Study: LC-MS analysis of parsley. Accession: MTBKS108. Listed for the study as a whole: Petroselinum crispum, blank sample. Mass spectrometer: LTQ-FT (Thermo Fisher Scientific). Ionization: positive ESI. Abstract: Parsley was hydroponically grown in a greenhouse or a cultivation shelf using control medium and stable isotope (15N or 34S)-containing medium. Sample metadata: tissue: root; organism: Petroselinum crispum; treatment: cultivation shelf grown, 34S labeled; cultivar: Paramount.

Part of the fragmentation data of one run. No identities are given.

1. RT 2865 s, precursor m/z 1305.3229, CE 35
1069.4681 | 100%; 1082.1606 | 87%

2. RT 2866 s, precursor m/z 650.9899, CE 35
271.0611 | 100%; 433.1907 | 4%
519.1653 | 63%; 565.2538 | 6%

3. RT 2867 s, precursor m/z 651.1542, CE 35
271.0339 | 100%; 272.1467 | 14%
433.1413 | 6%; 475.1770 | 3%
519.2095 | 65%; 520.1970 | 16%
565.1247 | 5%

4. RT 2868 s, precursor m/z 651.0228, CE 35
271.1185 | 100%; 433.2159 | 6%
475.2430 | 3%; 519.1677 | 61%
565.2418 | 6%

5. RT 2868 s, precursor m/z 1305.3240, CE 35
763.2606 | 76%; 1026.8088 | 73%
1284.1470 | 100%

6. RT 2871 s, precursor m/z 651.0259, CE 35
271.1283 | 100%; 433.1188 | 5%
475.2819 | 4%; 519.2040 | 58%
565.1882 | 6%

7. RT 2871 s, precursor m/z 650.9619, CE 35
271.1716 | 100%; 433.1866 | 6%
475.2525 | 4%; 519.1600 | 61%
565.3040 | 8%

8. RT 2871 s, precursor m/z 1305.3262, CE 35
985.3989 | 88%; 1207.5684 | 100%

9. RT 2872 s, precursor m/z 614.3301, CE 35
270.1029 | 26%; 307.3580 | 70%
333.3519 | 13%; 334.2603 | 28%
335.8146 | 17%; 384.4178 | 32%
395.0557 | 18%; 437.2880 | 66%
462.9023 | 54%; 467.4476 | 22%
468.3416 | 23%; 527.3860 | 100%
534.3657 | 56%; 541.5500 | 24%
550.0715 | 27%; 596.9224 | 34%

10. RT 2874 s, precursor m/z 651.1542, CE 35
271.0666 | 100%; 272.0966 | 95%
273.1919 | 11%; 433.2180 | 4%
434.2369 | 6%; 476.1724 | 6%
519.1635 | 24%; 520.1984 | 98%
521.2183 | 21%; 566.2057 | 9%

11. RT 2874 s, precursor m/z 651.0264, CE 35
271.0893 | 100%; 433.2180 | 4%
519.1829 | 61%; 565.1190 | 5%

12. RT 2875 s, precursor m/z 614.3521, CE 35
235.1292 | 23%; 333.7252 | 14%
360.1393 | 11%; 369.2408 | 23%
437.9424 | 13%; 452.2779 | 15%
475.8907 | 8%; 504.2667 | 75%
527.4838 | 9%; 549.2685 | 100%
550.2253 | 56%; 568.2440 | 6%
571.5440 | 23%; 577.3055 | 32%
582.5017 | 64%; 596.4182 | 73%
597.9364 | 14%; 600.5772 | 15%

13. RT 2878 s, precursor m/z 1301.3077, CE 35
1024.0717 | 35%; 1170.2544 | 100%

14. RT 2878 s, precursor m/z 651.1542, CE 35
271.0999 | 100%; 272.1224 | 87%
273.0791 | 10%; 434.2251 | 5%
476.2423 | 6%; 519.3140 | 27%
520.2158 | 91%; 521.1752 | 19%
566.2158 | 9%

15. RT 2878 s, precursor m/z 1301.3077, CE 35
824.9529 | 67%; 1021.8534 | 44%
1069.8433 | 100%; 1165.9761 | 37%

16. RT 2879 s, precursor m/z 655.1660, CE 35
271.0878 | 71%; 272.0579 | 93%
273.0977 | 55%; 274.0639 | 39%
404.1784 | 3%; 434.1659 | 3%
435.3206 | 4%; 436.2410 | 5%
478.2267 | 6%; 519.1985 | 4%
520.2130 | 26%; 521.2383 | 39%
522.1992 | 100%; 523.2822 | 12%
568.1873 | 13%; 610.1891 | 3%
636.4362 | 3%

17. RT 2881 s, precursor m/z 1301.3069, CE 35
993.7921 | 100%; 1241.7241 | 87%

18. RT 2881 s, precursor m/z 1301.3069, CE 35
596.3765 | 30%; 959.7635 | 41%
1143.0073 | 100%; 1215.4036 | 52%

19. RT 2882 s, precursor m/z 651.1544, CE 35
271.1341 | 100%; 272.1089 | 82%
273.1756 | 9%; 434.1467 | 5%
476.1751 | 4%; 519.1556 | 22%
520.2068 | 96%; 521.2645 | 19%
566.1487 | 8%

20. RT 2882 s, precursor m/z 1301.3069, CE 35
651.1801 | 100%; 652.0852 | 33%
990.7396 | 28%; 1045.0519 | 70%
1140.5778 | 30%

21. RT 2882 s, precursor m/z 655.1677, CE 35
271.0986 | 80%; 272.0895 | 96%
273.0892 | 67%; 274.1332 | 40%
275.1425 | 4%; 435.2301 | 4%
436.2108 | 5%; 477.5403 | 3%
478.3239 | 3%; 519.3304 | 7%
520.2772 | 29%; 521.2845 | 48%
522.2023 | 100%; 523.2510 | 14%
568.1268 | 10%; 636.1850 | 5%

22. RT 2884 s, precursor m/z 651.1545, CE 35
271.1050 | 100%; 433.2487 | 4%
519.1732 | 58%; 565.1799 | 6%

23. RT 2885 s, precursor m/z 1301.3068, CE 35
462.4252 | 43%; 1106.7825 | 24%
1225.8942 | 56%; 1258.9865 | 74%
1263.6743 | 100%

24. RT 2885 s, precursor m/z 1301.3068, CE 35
469.3939 | 65%; 1029.6434 | 100%
1096.8091 | 30%; 1258.4763 | 19%
1284.5972 | 47%

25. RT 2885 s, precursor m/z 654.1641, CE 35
271.1016 | 98%; 272.0825 | 79%
273.0929 | 61%; 274.1496 | 5%
435.1646 | 5%; 477.1464 | 5%
519.2001 | 20%; 520.3176 | 40%
521.1916 | 100%; 522.2740 | 13%
566.4954 | 3%; 567.2454 | 9%

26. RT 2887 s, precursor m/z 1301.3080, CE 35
936.2589 | 76%; 1225.3134 | 100%

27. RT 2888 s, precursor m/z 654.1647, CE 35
271.0932 | 89%; 272.0882 | 75%
273.0891 | 60%; 274.0881 | 7%
433.1647 | 3%; 434.1376 | 3%
435.2460 | 4%; 477.2781 | 4%
519.2415 | 18%; 520.3293 | 38%
521.2166 | 100%; 522.1982 | 14%
567.1717 | 9%; 635.2733 | 3%

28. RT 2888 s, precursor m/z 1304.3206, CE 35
496.7757 | 78%; 833.2859 | 100%

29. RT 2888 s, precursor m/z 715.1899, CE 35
247.1540 | 4%; 271.0914 | 100%
433.0905 | 52%; 553.2334 | 12%
585.4411 | 6%; 696.3933 | 5%

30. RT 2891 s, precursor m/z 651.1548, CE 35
271.1332 | 100%; 403.2970 | 3%
433.2354 | 5%; 519.1500 | 66%
565.1598 | 4%

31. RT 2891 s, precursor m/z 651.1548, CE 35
271.0772 | 100%; 272.0710 | 12%
433.2128 | 4%; 519.2039 | 62%
520.2285 | 12%; 565.1224 | 5%

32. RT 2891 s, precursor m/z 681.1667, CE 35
286.1649 | 9%; 301.1456 | 100%
433.2739 | 3%; 463.2374 | 6%
549.1739 | 58%; 595.2678 | 5%

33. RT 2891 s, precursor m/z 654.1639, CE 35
271.1221 | 89%; 272.0762 | 70%
273.0905 | 59%; 274.1957 | 5%
405.2827 | 3%; 435.2604 | 5%
477.2283 | 4%; 519.1981 | 14%
520.2171 | 29%; 521.2115 | 100%
522.2155 | 12%; 567.2321 | 9%

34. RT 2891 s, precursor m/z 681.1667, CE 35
286.0713 | 10%; 301.1114 | 100%
302.1216 | 17%; 463.1337 | 4%
549.1778 | 59%; 550.2187 | 16%
595.1255 | 6%

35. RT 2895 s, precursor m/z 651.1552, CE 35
271.1141 | 100%; 272.1118 | 12%
433.1003 | 4%; 519.1844 | 62%
520.2568 | 10%; 565.1278 | 5%

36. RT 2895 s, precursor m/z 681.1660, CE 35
286.0891 | 10%; 301.1288 | 100%
463.2233 | 5%; 505.1700 | 4%
549.1805 | 53%; 595.2529 | 7%

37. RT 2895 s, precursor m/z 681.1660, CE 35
286.0638 | 10%; 301.1511 | 100%
302.1478 | 16%; 463.1654 | 5%
549.1932 | 50%; 550.1872 | 14%
595.1796 | 7%

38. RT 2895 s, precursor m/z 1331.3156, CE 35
947.3889 | 21%; 1051.5961 | 100%
1156.4138 | 56%; 1168.2301 | 43%

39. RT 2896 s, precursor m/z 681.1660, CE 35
286.0711 | 10%; 287.1202 | 9%
301.1077 | 95%; 302.1215 | 100%
303.2402 | 14%; 434.1715 | 4%
464.1649 | 7%; 506.1544 | 6%
549.3340 | 27%; 550.2145 | 74%
551.1679 | 17%; 596.2155 | 11%

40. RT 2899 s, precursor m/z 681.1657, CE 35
286.1121 | 9%; 301.1132 | 100%
463.1750 | 4%; 505.1740 | 3%
549.2192 | 50%; 595.1622 | 6%

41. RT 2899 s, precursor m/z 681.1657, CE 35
286.1343 | 9%; 301.1293 | 100%
302.1616 | 16%; 463.1537 | 4%
505.1790 | 3%; 549.2042 | 49%
550.2549 | 12%; 595.0820 | 8%

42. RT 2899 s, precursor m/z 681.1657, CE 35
258.0586 | 4%; 286.1302 | 10%
287.1254 | 8%; 301.1559 | 97%
302.1549 | 100%; 303.1709 | 13%
464.1613 | 7%; 506.1995 | 5%
549.3668 | 22%; 550.2324 | 75%
551.2214 | 17%; 596.1631 | 14%

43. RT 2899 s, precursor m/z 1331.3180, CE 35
808.3350 | 44%; 859.7056 | 100%

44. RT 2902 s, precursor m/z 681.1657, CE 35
286.1430 | 11%; 287.1664 | 10%
301.1580 | 100%; 302.1678 | 100%
303.1371 | 21%; 463.1394 | 4%
464.1369 | 8%; 506.1992 | 6%
549.3383 | 22%; 550.2095 | 74%
551.2794 | 21%; 596.2149 | 10%
597.1561 | 4%

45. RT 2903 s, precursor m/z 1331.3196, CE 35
790.4830 | 100%

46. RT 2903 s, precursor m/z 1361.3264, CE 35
705.4147 | 24%; 964.7762 | 100%
978.3455 | 96%; 1009.7572 | 58%
1020.7034 | 42%; 1301.2675 | 42%

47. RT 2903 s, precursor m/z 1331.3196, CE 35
409.0686 | 96%; 819.4614 | 46%
1103.3940 | 71%; 1150.2192 | 100%
1287.7629 | 27%; 1314.1500 | 87%

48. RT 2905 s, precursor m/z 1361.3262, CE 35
899.5942 | 100%; 1342.6487 | 47%

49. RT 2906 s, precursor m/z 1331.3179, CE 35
799.5524 | 86%; 936.7888 | 100%
1236.5334 | 34%; 1293.9200 | 26%

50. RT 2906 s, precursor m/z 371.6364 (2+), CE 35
130.0070 | 11%; 144.9788 | 40%
173.0478 | 12%; 201.0809 | 15%
274.0734 | 35%; 275.2274 | 34%
284.7145 | 15%; 340.1526 | 20%
362.9231 | 92%; 363.7601 | 12%
433.1494 | 13%; 451.1924 | 14%
467.4201 | 10%; 468.2645 | 83%
469.2449 | 100%; 470.3215 | 11%
613.2558 | 25%; 614.3608 | 8%

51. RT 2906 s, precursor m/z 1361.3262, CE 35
561.4641 | 27%; 801.1511 | 42%
1113.4570 | 81%; 1142.6737 | 100%
1326.2566 | 49%

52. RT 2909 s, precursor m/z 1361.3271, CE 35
754.0536 | 51%; 1104.3654 | 100%
1316.6409 | 85%; 1317.2518 | 49%
1337.8136 | 94%

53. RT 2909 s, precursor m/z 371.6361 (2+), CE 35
130.0555 | 10%; 145.0502 | 31%
173.0167 | 10%; 201.0551 | 9%
274.0764 | 26%; 275.1425 | 29%
284.6727 | 12%; 331.2376 | 6%
340.2294 | 16%; 353.4508 | 9%
362.8972 | 100%; 363.7876 | 14%
433.2433 | 11%; 451.2567 | 9%
468.1511 | 86%; 469.2751 | 86%
470.2403 | 10%; 613.3064 | 22%

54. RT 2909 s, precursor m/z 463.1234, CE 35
301.1111 | 100%

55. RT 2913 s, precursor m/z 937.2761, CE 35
271.2001 | 25%; 283.2269 | 28%
345.8231 | 39%; 462.4187 | 29%
564.9730 | 39%; 567.3736 | 22%
596.5536 | 31%; 626.4586 | 23%
653.4167 | 29%; 692.3311 | 22%
722.7264 | 42%; 807.1839 | 59%
812.2250 | 52%; 831.7322 | 22%
893.4167 | 51%; 906.3460 | 69%
918.3712 | 100%; 919.3002 | 50%

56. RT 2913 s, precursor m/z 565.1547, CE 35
271.1656 | 100%; 317.1088 | 40%
403.1670 | 6%; 433.1822 | 52%
547.3495 | 4%

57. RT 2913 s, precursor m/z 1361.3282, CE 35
1081.5177 | 53%; 1113.7587 | 20%
1298.6997 | 52%; 1323.9519 | 65%
1344.7410 | 100%

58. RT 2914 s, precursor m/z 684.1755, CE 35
258.2451 | 4%; 286.1077 | 7%
287.1651 | 8%; 288.1329 | 6%
301.1505 | 100%; 302.1499 | 82%
303.1365 | 73%; 304.1453 | 10%
463.1994 | 3%; 464.3591 | 4%
465.1559 | 5%; 507.2381 | 5%
549.2320 | 15%; 550.3492 | 37%
551.1905 | 85%; 552.2075 | 16%
597.2133 | 9%; 639.2418 | 4%

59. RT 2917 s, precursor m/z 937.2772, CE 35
271.1075 | 11%; 500.9952 | 14%
591.2358 | 14%; 599.6588 | 10%
621.2806 | 18%; 734.3921 | 14%
737.1666 | 18%; 745.6822 | 14%
746.4154 | 21%; 775.0638 | 12%
789.0701 | 13%; 803.4705 | 13%
807.5422 | 16%; 850.4952 | 9%
874.5280 | 21%; 875.3722 | 10%
918.5046 | 100%; 923.8093 | 24%

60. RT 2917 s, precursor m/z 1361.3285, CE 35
578.5751 | 57%; 589.2694 | 43%
865.1543 | 66%; 1300.2961 | 77%
1325.5068 | 88%; 1331.0498 | 36%
1332.6899 | 100%; 1333.2919 | 32%

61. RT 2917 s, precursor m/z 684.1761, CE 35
258.0305 | 3%; 286.0966 | 11%
287.1712 | 8%; 288.1954 | 8%
301.1242 | 100%; 302.1631 | 91%
303.1403 | 71%; 304.1902 | 9%
464.1771 | 4%; 465.1224 | 6%
507.2239 | 6%; 549.3194 | 16%
550.2844 | 30%; 551.2362 | 98%
552.1752 | 16%; 597.0587 | 15%
598.2739 | 3%; 639.2903 | 4%

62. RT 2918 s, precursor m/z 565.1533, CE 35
271.1732 | 100%; 317.1933 | 77%
359.1650 | 3%; 403.2590 | 5%
433.1804 | 52%; 547.3831 | 4%

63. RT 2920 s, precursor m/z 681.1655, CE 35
286.0996 | 9%; 301.1211 | 100%
463.1318 | 4%; 549.2516 | 50%
595.2630 | 6%

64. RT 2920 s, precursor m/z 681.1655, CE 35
286.1174 | 10%; 301.1393 | 100%
302.0922 | 18%; 463.1299 | 5%
505.1616 | 3%; 549.1764 | 53%
550.1945 | 15%; 595.1652 | 7%

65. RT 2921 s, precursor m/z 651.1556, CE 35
271.0615 | 100%; 272.0770 | 14%
433.1918 | 4%; 475.1768 | 3%
519.1751 | 64%; 520.1742 | 13%
565.1232 | 5%

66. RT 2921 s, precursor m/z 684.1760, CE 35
258.1905 | 4%; 286.1017 | 10%
287.1046 | 8%; 288.2121 | 6%
301.1217 | 98%; 302.1693 | 81%
303.1496 | 72%; 304.1815 | 10%
463.1623 | 3%; 464.1763 | 3%
465.2009 | 6%; 507.2718 | 5%
549.2286 | 13%; 550.1711 | 25%
551.1777 | 100%; 552.2197 | 17%
597.1728 | 14%

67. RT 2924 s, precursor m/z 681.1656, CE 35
286.1374 | 9%; 301.1118 | 100%
463.2322 | 5%; 505.1721 | 4%
549.1567 | 51%; 595.2363 | 6%

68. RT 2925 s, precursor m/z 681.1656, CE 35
286.0840 | 10%; 301.1065 | 100%
302.1398 | 18%; 463.0964 | 4%
505.1500 | 3%; 549.2003 | 53%
550.1906 | 15%; 595.1528 | 7%

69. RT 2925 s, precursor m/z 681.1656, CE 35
286.1031 | 10%; 287.1285 | 9%
301.1579 | 99%; 302.1300 | 100%
303.2223 | 14%; 464.1123 | 7%
506.1626 | 5%; 549.3845 | 26%
550.2204 | 75%; 551.1694 | 14%
596.1679 | 10%

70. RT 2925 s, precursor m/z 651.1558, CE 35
271.0956 | 100%; 272.1041 | 14%
403.1975 | 3%; 433.1722 | 5%
475.1757 | 4%; 519.1662 | 64%
520.1673 | 12%; 565.1486 | 5%

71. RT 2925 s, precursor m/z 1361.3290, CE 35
648.4844 | 27%; 832.6490 | 100%
910.9061 | 84%

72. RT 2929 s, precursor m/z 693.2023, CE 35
271.0813 | 100%; 272.0516 | 3%
433.1503 | 71%; 434.1847 | 4%
531.3371 | 11%

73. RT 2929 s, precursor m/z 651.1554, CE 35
271.1158 | 100%; 272.0975 | 11%
433.1147 | 5%; 519.1504 | 65%
520.1955 | 11%; 565.1839 | 5%

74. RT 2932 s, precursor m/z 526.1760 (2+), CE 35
180.9802 | 5%; 310.2325 | 8%
388.1855 | 5%; 397.2178 | 5%
410.1600 | 8%; 415.3396 | 4%
424.2216 | 4%; 443.6349 | 7%
451.8513 | 17%; 452.8091 | 79%
460.9056 | 29%; 461.7744 | 100%
488.0181 | 6%; 488.7519 | 22%
517.0388 | 9%; 595.3205 | 5%
742.2151 | 14%; 752.2881 | 5%
